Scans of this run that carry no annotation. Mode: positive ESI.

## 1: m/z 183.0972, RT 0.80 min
BEGIN PEAKS
181.084/45
159.972/31
149.097/35
146.932/38
143.996/51
143.958/35
141.961/100
139.960/53
132.967/33
118.938/48
116.967/40
113.965/48
97.967/17
END PEAKS

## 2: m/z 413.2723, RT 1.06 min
BEGIN PEAKS
413.267/100
375.317/22
373.229/21
373.161/34
370.203/21
359.199/22
349.660/23
345.996/24
345.693/23
341.244/29
322.959/24
293.170/32
283.123/21
271.156/22
260.057/22
238.988/21
231.007/34
227.040/23
225.026/24
202.987/24
192.968/22
174.886/23
END PEAKS

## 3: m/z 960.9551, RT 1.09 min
BEGIN PEAKS
960.969/65
958.992/52
957.987/56
957.926/46
922.973/69
911.923/74
882.208/41
865.675/46
862.545/83
843.207/100
835.906/44
801.546/65
747.374/89
697.524/19
639.678/22
625.920/39
624.884/24
588.813/83
533.255/70
511.575/69
497.720/93
380.824/44
END PEAKS

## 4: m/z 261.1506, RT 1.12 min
BEGIN PEAKS
259.082/79
245.075/44
244.120/75
238.856/69
238.152/75
226.153/48
222.003/72
217.959/100
203.019/79
183.980/62
151.153/51
143.999/61
133.986/57
133.110/74
118.068/87
END PEAKS

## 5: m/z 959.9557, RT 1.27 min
BEGIN PEAKS
959.966/100
941.385/65
938.365/49
904.066/56
897.532/60
896.679/52
886.090/54
822.359/54
821.104/46
798.512/52
781.411/49
769.407/79
752.738/51
747.401/76
723.047/59
707.452/51
655.943/70
650.572/81
604.819/54
469.320/48
378.923/70
135.050/87
END PEAKS

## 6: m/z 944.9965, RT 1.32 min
BEGIN PEAKS
944.987/87
937.353/49
920.357/20
843.451/76
793.901/56
764.926/65
740.876/44
685.164/53
671.000/100
642.147/89
617.791/58
451.297/33
348.920/56
191.804/44
END PEAKS

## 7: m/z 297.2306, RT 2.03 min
BEGIN PEAKS
295.185/100
295.130/41
275.249/25
273.008/27
257.245/51
240.962/28
227.023/7
194.012/59
140.911/42
123.127/43
120.079/46
END PEAKS

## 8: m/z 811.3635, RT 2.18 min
BEGIN PEAKS
811.362/100
800.312/55
770.161/5
761.796/34
623.289/25
606.759/42
525.060/5
508.276/28
458.304/11
458.206/42
448.882/27
422.816/30
377.162/25
368.160/31
267.104/31
239.108/35
204.081/32
183.122/25
164.918/29
END PEAKS

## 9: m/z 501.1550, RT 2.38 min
BEGIN PEAKS
501.159/100
499.201/24
498.960/13
457.168/22
441.399/20
441.303/26
429.088/26
327.067/38
323.167/40
322.791/31
261.246/27
251.088/19
241.150/35
230.151/18
223.096/23
209.012/26
178.017/41
169.048/20
END PEAKS

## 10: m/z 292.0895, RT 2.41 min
BEGIN PEAKS
288.060/28
277.153/33
273.195/39
273.152/28
265.065/24
259.776/5
251.204/31
206.796/35
185.045/44
145.916/12
144.008/31
139.037/100
127.125/53
123.043/36
115.053/33
END PEAKS

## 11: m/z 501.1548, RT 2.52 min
BEGIN PEAKS
501.156/100
486.739/8
471.116/11
469.726/9
454.699/11
430.202/7
415.173/9
391.115/10
381.827/9
283.143/7
273.982/8
245.138/7
239.025/9
217.035/9
194.034/7
184.098/7
159.064/9
156.995/8
156.948/8
136.072/7
129.108/7
113.072/9
END PEAKS

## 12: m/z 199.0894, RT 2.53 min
BEGIN PEAKS
184.134/55
179.110/41
176.018/39
159.964/100
158.954/43
153.092/31
152.984/16
151.035/46
128.949/44
122.951/55
113.061/46
107.047/39
105.069/55
END PEAKS

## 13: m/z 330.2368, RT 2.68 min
BEGIN PEAKS
330.232/33
328.664/42
313.191/56
303.081/33
295.136/43
283.183/29
281.251/41
277.177/44
259.044/31
253.110/28
245.191/32
232.143/38
225.101/25
199.148/100
196.993/43
186.167/23
185.169/38
184.101/30
174.129/31
171.153/42
154.088/40
141.015/30
END PEAKS

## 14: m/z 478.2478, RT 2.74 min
BEGIN PEAKS
468.937/57
453.834/100
451.166/68
415.758/84
385.124/80
381.831/79
369.120/59
354.234/71
352.005/79
345.161/71
313.202/70
298.143/57
297.041/70
286.108/66
281.127/64
269.154/64
268.088/63
265.146/80
251.104/61
237.094/50
197.938/55
197.124/86
END PEAKS

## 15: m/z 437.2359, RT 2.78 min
BEGIN PEAKS
437.238/100
433.681/21
403.213/16
395.069/13
393.220/15
392.289/13
392.112/14
364.447/13
347.034/13
345.386/21
331.173/15
321.009/13
256.877/13
233.090/20
216.083/15
213.141/17
203.036/12
195.014/14
155.892/14
147.080/15
132.081/15
94.065/15
END PEAKS

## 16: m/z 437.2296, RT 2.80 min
BEGIN PEAKS
437.235/100
419.223/15
414.124/13
382.683/19
379.086/15
361.675/17
346.112/14
345.039/15
337.209/17
330.109/13
322.134/16
316.993/15
308.136/13
270.033/14
268.081/13
264.059/13
252.120/16
233.178/13
187.149/14
147.082/14
123.125/14
116.071/14
END PEAKS

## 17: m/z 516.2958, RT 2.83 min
BEGIN PEAKS
513.711/77
513.215/55
513.179/78
507.285/55
499.284/100
499.257/51
496.207/66
488.941/63
472.183/40
465.246/40
456.313/41
441.320/43
433.217/49
425.217/49
419.137/61
294.169/51
283.129/46
283.063/41
275.123/46
253.877/55
238.109/42
199.127/48
END PEAKS

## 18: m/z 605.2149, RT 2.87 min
BEGIN PEAKS
605.216/100
603.606/30
603.220/20
567.907/29
549.696/20
510.725/31
492.146/21
475.185/19
456.883/22
445.158/24
431.074/21
414.213/19
379.078/19
323.192/19
308.996/21
293.167/21
293.126/21
290.101/20
254.957/22
192.008/21
154.959/22
151.035/26
END PEAKS

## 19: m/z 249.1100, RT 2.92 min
BEGIN PEAKS
249.110/100
247.091/35
234.082/19
230.212/20
221.120/19
220.148/29
219.098/18
215.037/19
185.110/18
180.971/19
175.097/21
160.082/16
153.908/21
137.061/19
136.079/18
135.050/18
130.019/20
130.003/24
121.086/19
115.089/28
96.947/21
90.030/27
END PEAKS

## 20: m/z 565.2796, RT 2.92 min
BEGIN PEAKS
565.282/100
563.216/11
563.137/27
562.230/8
534.258/11
527.242/12
520.228/12
510.091/8
503.237/8
498.556/10
448.903/13
443.187/9
427.099/9
401.153/9
387.138/9
346.378/9
307.110/11
296.119/15
249.115/7
219.054/8
147.079/7
126.051/15
END PEAKS

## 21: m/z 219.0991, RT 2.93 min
BEGIN PEAKS
219.099/94
217.103/100
217.041/46
202.100/80
201.090/65
189.098/46
180.049/44
178.857/61
175.076/39
174.066/73
162.167/37
160.105/27
152.059/72
137.040/58
128.850/70
108.054/46
END PEAKS

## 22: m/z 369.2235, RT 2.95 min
BEGIN PEAKS
367.200/63
367.164/38
367.117/100
366.848/57
363.930/47
361.205/52
354.200/41
343.167/48
326.186/50
313.170/56
299.188/38
291.173/36
284.192/47
283.827/71
247.130/53
244.114/46
242.199/59
222.122/39
153.057/53
147.043/37
120.079/48
107.086/46
END PEAKS

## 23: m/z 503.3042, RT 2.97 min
BEGIN PEAKS
501.288/67
495.897/80
471.055/64
469.191/59
397.165/79
394.018/56
392.167/100
369.701/79
354.163/83
353.182/74
350.163/68
340.690/67
314.203/71
295.171/62
249.866/61
221.132/59
211.162/62
192.079/73
172.952/74
151.106/61
151.040/71
135.115/67
END PEAKS

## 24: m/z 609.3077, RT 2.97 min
BEGIN PEAKS
609.309/100
607.618/17
607.284/15
607.238/21
606.397/25
600.261/18
571.318/25
565.979/21
555.305/13
554.105/14
525.603/20
466.191/16
461.168/15
434.963/17
357.696/23
347.163/19
337.984/15
307.124/21
295.152/15
273.093/14
267.163/15
265.137/14
END PEAKS

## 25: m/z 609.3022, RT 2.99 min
BEGIN PEAKS
609.307/100
607.752/27
607.601/18
607.324/16
600.472/26
597.287/17
577.271/21
545.286/18
519.230/18
495.876/18
462.140/20
403.153/17
385.105/16
359.027/21
326.197/18
305.094/23
299.957/17
292.119/16
289.177/25
273.136/16
269.154/18
151.890/18
END PEAKS

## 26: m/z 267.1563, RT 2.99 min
BEGIN PEAKS
267.157/100
265.143/9
265.108/10
249.196/7
249.146/8
249.112/17
229.211/11
211.158/11
203.152/6
202.127/8
180.921/9
169.069/2
167.134/8
154.037/6
145.061/6
121.100/3
119.078/3
118.020/1
113.059/8
110.859/7
105.036/8
END PEAKS

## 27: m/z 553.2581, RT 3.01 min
BEGIN PEAKS
551.260/55
550.822/61
549.449/100
526.987/68
475.160/55
416.976/47
406.962/55
347.127/61
321.934/46
310.128/49
309.172/64
307.138/46
283.150/53
267.145/59
216.095/59
193.085/59
181.038/49
175.079/53
143.074/49
125.105/45
125.056/46
111.974/62
END PEAKS

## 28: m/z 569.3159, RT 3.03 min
BEGIN PEAKS
569.317/100
567.225/25
561.254/29
520.918/37
513.364/33
508.703/37
505.109/22
501.270/37
451.247/27
436.238/29
431.752/27
337.103/33
322.155/29
321.173/22
311.165/31
283.103/25
278.125/29
267.152/26
243.123/21
238.853/27
167.062/29
120.999/25
END PEAKS

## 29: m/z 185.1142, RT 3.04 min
BEGIN PEAKS
185.115/100
183.096/27
172.978/17
169.084/15
163.938/19
154.049/22
145.102/17
143.956/26
141.133/27
128.063/7
123.085/16
END PEAKS

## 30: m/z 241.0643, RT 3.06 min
BEGIN PEAKS
241.067/100
239.244/25
239.130/33
239.074/19
225.149/12
222.199/27
220.071/31
214.159/30
207.140/16
206.113/17
206.073/8
199.065/18
185.113/21
181.049/12
177.097/26
159.074/26
150.110/24
110.041/23
103.073/19
END PEAKS

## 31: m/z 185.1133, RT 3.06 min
BEGIN PEAKS
185.113/100
183.090/13
183.050/16
169.051/13
165.048/21
164.972/16
163.115/15
162.037/13
142.812/12
141.957/16
132.058/13
130.007/12
115.969/8
97.894/23
95.015/13
END PEAKS

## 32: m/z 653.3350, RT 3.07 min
BEGIN PEAKS
653.335/100
650.952/26
650.775/35
650.283/25
649.862/32
635.216/23
623.170/23
610.216/24
595.186/23
593.154/22
567.277/28
565.255/29
562.579/27
552.195/26
524.126/31
488.220/24
401.137/22
394.215/24
319.218/24
267.152/27
263.167/21
109.028/36
END PEAKS

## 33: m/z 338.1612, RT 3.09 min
BEGIN PEAKS
338.162/100
336.183/19
336.146/20
335.818/21
335.668/15
323.188/16
319.101/14
311.201/13
302.149/16
300.843/21
285.183/12
270.976/12
268.097/16
245.072/15
233.008/13
200.151/12
199.093/12
182.993/15
145.102/12
128.065/14
98.931/15
97.892/16
END PEAKS

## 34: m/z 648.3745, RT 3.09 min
BEGIN PEAKS
646.259/93
645.748/93
645.271/82
644.889/66
636.792/66
632.370/89
631.352/93
592.994/67
573.918/75
540.699/100
464.422/95
349.173/67
339.094/64
320.029/66
306.162/62
276.137/87
241.119/67
229.075/80
195.084/79
179.078/77
164.040/77
140.045/62
END PEAKS

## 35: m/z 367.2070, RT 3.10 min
BEGIN PEAKS
367.205/100
365.203/31
365.166/57
365.111/35
361.198/32
360.177/51
351.221/28
346.145/41
342.076/34
340.378/60
329.187/29
309.133/32
307.138/49
285.139/52
241.088/53
219.127/39
218.130/38
185.113/27
173.096/29
159.119/42
133.103/53
123.039/43
END PEAKS

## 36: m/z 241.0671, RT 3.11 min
BEGIN PEAKS
241.069/100
239.128/29
224.203/9
223.209/12
211.960/8
207.000/8
205.790/12
205.185/9
205.088/8
182.054/10
181.046/35
159.064/8
159.021/11
144.001/19
141.093/9
131.078/9
126.989/8
123.114/8
123.039/9
110.074/9
108.035/10
102.077/9
END PEAKS

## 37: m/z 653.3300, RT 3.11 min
BEGIN PEAKS
653.338/100
642.611/12
635.371/11
612.528/12
610.983/11
608.565/10
601.320/11
577.973/11
517.566/10
511.107/10
509.871/13
481.702/14
448.018/10
429.055/14
344.111/10
343.126/10
321.137/10
301.057/11
265.146/11
221.076/11
131.994/10
98.986/13
END PEAKS

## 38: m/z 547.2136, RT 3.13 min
BEGIN PEAKS
547.214/100
545.620/25
545.109/20
544.264/34
544.231/19
543.001/28
539.903/25
536.989/25
536.772/19
517.979/21
507.277/26
486.366/19
480.301/19
470.934/24
467.507/21
427.112/22
370.141/23
275.120/19
267.156/18
225.104/22
221.082/21
207.060/19
END PEAKS

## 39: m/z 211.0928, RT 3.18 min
BEGIN PEAKS
211.094/100
209.153/24
209.101/37
209.080/37
207.822/24
195.099/27
192.071/28
183.068/36
180.137/29
179.042/36
165.128/23
164.111/23
163.146/25
160.072/26
155.095/26
154.091/28
143.970/29
125.984/26
123.076/24
105.030/24
99.043/26
94.038/27
END PEAKS

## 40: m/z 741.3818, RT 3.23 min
BEGIN PEAKS
741.380/100
737.337/9
692.839/9
687.944/11
646.188/10
600.496/11
574.023/9
538.147/10
526.151/12
506.215/11
487.556/13
453.261/11
450.173/14
427.128/8
400.153/9
388.181/9
380.362/10
351.098/10
271.310/11
255.065/11
236.086/8
190.068/8
END PEAKS

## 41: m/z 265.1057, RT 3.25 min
BEGIN PEAKS
263.123/47
249.105/49
237.106/27
231.049/22
219.107/22
210.086/28
207.066/20
206.130/24
205.128/26
205.083/100
203.068/24
192.024/22
190.052/22
174.058/23
173.054/29
171.078/26
156.054/47
155.058/27
143.050/20
132.055/22
128.060/25
115.048/26
END PEAKS

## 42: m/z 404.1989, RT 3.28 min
BEGIN PEAKS
404.203/100
402.172/9
402.161/6
395.746/6
389.212/10
361.077/8
360.204/8
344.177/6
339.174/6
338.840/6
337.677/7
336.201/7
332.108/6
317.173/7
303.094/9
294.176/8
279.129/8
272.153/7
262.109/6
227.055/7
167.077/6
151.077/9
END PEAKS

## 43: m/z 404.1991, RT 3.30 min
BEGIN PEAKS
404.200/100
402.202/23
401.189/56
400.400/27
389.908/24
388.200/20
380.203/26
374.169/34
371.180/21
359.132/19
354.912/20
331.234/24
285.119/20
281.177/22
272.149/21
256.140/23
234.021/22
221.139/24
209.107/20
154.066/23
131.090/20
112.075/22
END PEAKS

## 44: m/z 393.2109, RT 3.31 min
BEGIN PEAKS
391.229/75
391.202/55
374.154/91
372.243/52
366.185/85
360.177/68
340.671/87
323.202/78
319.236/88
315.668/80
300.967/54
284.092/51
267.159/64
266.165/64
259.111/78
233.163/68
233.075/61
215.034/65
211.144/59
205.123/100
149.024/81
128.956/51
END PEAKS

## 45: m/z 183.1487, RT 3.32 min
BEGIN PEAKS
181.079/13
181.050/21
169.124/16
167.103/16
165.097/17
157.143/25
156.801/8
156.135/100
151.030/25
149.092/25
143.980/24
141.958/37
123.083/22
113.978/21
112.958/19
101.948/27
97.965/17
95.970/20
END PEAKS

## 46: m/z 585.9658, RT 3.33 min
BEGIN PEAKS
585.969/100
583.295/20
583.206/15
581.362/19
579.957/18
579.629/23
556.183/17
546.858/22
542.557/18
523.971/16
504.189/17
475.160/15
470.697/17
409.218/14
349.039/17
334.168/15
268.165/14
211.841/20
204.081/19
140.956/14
132.049/17
110.053/20
END PEAKS

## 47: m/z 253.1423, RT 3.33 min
BEGIN PEAKS
253.144/100
251.186/34
251.154/19
251.122/34
243.157/23
235.955/26
235.072/22
221.088/44
219.210/23
217.117/31
199.032/25
193.129/14
192.019/17
181.170/23
174.153/19
171.034/21
167.039/4
156.998/5
142.047/34
134.972/36
115.115/21
97.987/32
END PEAKS

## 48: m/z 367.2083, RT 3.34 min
BEGIN PEAKS
367.204/100
365.199/31
365.156/46
365.048/22
360.230/33
349.121/27
346.219/21
330.098/23
310.166/23
309.150/22
306.145/29
305.136/21
292.173/26
291.123/24
283.130/21
282.026/22
261.153/26
241.129/23
211.144/25
180.022/29
175.108/22
127.040/25
END PEAKS

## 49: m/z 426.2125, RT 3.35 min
BEGIN PEAKS
426.214/100
424.681/13
423.256/14
420.397/20
415.214/14
414.748/17
390.209/14
382.099/18
354.163/13
315.040/13
297.154/15
265.114/14
263.157/15
230.125/20
229.166/15
215.104/13
190.099/16
187.144/14
183.939/17
179.075/13
159.092/14
149.053/20
END PEAKS

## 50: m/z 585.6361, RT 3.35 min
BEGIN PEAKS
585.634/100
582.778/17
582.524/20
579.971/16
565.042/14
551.275/14
550.621/22
541.820/18
515.229/15
514.249/15
503.577/15
502.278/21
486.208/18
459.563/19
438.273/16
405.117/15
363.065/14
356.662/13
253.095/13
226.124/17
217.108/14
161.079/22
END PEAKS

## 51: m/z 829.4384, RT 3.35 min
BEGIN PEAKS
829.437/100
827.694/59
812.351/57
786.796/59
784.320/68
741.381/51
706.664/53
647.308/61
636.798/66
626.832/59
585.954/54
567.301/62
549.174/55
517.146/47
506.256/45
433.168/83
363.054/57
279.056/57
255.087/53
217.954/51
159.077/50
138.053/50
END PEAKS

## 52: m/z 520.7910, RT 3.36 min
BEGIN PEAKS
519.235/68
518.609/82
518.278/78
510.811/100
507.892/80
502.291/65
490.770/66
487.772/98
480.467/85
462.293/77
459.183/68
411.217/69
386.998/80
368.883/66
333.172/69
321.166/71
272.068/63
263.154/71
251.066/66
239.084/74
225.092/63
121.036/78
END PEAKS

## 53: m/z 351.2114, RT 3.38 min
BEGIN PEAKS
349.230/71
349.190/80
349.145/61
345.190/100
323.195/70
317.226/66
317.134/89
295.253/80
293.143/73
287.163/61
286.105/84
259.095/79
257.151/61
237.109/93
231.131/96
213.045/88
207.131/59
196.072/73
187.144/64
109.099/95
108.922/64
107.086/66
END PEAKS

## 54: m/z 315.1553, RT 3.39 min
BEGIN PEAKS
313.169/37
284.098/34
283.083/30
281.147/31
279.136/40
277.174/37
258.074/47
249.102/41
211.109/54
203.098/43
191.108/38
166.078/32
161.982/44
161.005/37
141.971/30
137.088/41
133.077/41
132.101/34
111.955/30
107.048/100
105.091/30
105.073/44
END PEAKS

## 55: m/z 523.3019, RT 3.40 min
BEGIN PEAKS
521.023/93
516.010/80
507.492/61
505.579/91
488.594/100
488.246/88
480.497/91
454.971/61
433.192/58
404.753/71
402.254/77
363.156/81
353.201/81
349.322/70
283.180/87
247.064/67
233.108/70
225.036/61
224.060/86
181.053/64
155.068/71
109.999/64
END PEAKS

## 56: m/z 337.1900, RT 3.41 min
BEGIN PEAKS
335.183/100
325.181/16
323.174/58
321.120/69
317.216/31
317.163/70
292.932/67
290.203/48
277.210/70
274.186/45
243.067/50
241.169/53
238.819/34
229.157/36
210.141/19
210.121/33
205.984/45
165.076/81
END PEAKS

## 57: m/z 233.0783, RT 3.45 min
BEGIN PEAKS
233.077/100
231.192/10
231.049/12
231.007/5
230.947/5
224.153/11
217.942/5
214.054/9
210.026/7
209.942/9
201.999/8
190.969/11
158.959/12
144.961/4
128.990/2
END PEAKS

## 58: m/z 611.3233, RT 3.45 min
BEGIN PEAKS
611.320/100
609.348/22
608.861/19
608.803/18
608.673/26
600.837/26
566.282/18
547.318/17
524.281/19
517.291/18
481.270/17
414.991/17
305.174/21
303.048/21
297.113/20
292.101/19
211.138/22
197.102/16
133.094/21
119.086/17
97.878/24
91.070/17
END PEAKS

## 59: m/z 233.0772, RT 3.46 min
BEGIN PEAKS
233.078/100
215.066/16
206.880/20
171.078/26
170.969/16
167.103/15
162.197/15
154.989/15
138.165/24
END PEAKS

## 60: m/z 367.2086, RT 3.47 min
BEGIN PEAKS
367.212/100
365.190/60
365.155/23
365.145/18
365.130/23
365.095/52
364.265/27
361.705/22
354.189/20
350.204/23
348.114/40
332.217/17
309.154/29
300.350/22
291.156/23
287.274/31
270.138/28
238.967/20
211.066/19
185.121/29
185.072/18
178.966/25
END PEAKS

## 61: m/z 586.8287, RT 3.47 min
BEGIN PEAKS
585.295/87
583.778/82
583.634/73
581.577/81
570.776/100
559.647/84
509.292/90
487.178/71
467.765/89
430.913/82
416.269/89
415.717/74
384.191/74
363.912/85
331.151/94
294.166/95
263.118/73
243.120/73
189.052/98
164.032/84
160.176/85
155.073/92
END PEAKS

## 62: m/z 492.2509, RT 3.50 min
BEGIN PEAKS
492.249/100
489.725/31
486.252/37
479.896/35
433.142/25
432.058/29
430.966/32
373.265/22
350.189/29
341.065/21
325.066/22
322.995/24
313.085/29
307.157/23
305.146/45
295.154/24
292.169/25
287.156/27
279.175/26
224.120/24
170.044/32
135.124/27
END PEAKS

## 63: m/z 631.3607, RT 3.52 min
BEGIN PEAKS
629.126/37
628.941/44
628.896/46
623.358/36
622.843/42
622.351/100
620.212/46
601.334/35
587.640/47
534.289/50
463.303/34
455.250/34
436.221/43
311.178/33
305.163/31
301.230/39
300.046/36
287.142/33
181.049/38
161.076/48
159.112/46
137.093/42
END PEAKS

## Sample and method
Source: Homo sapiens
Acquired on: maXis
Preparation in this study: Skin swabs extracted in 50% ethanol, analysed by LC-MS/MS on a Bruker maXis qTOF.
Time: day 2
Material: facial skin swab
Study: 3D molecular analysis of skin surface Time Course -man-Face. MS/MS Data
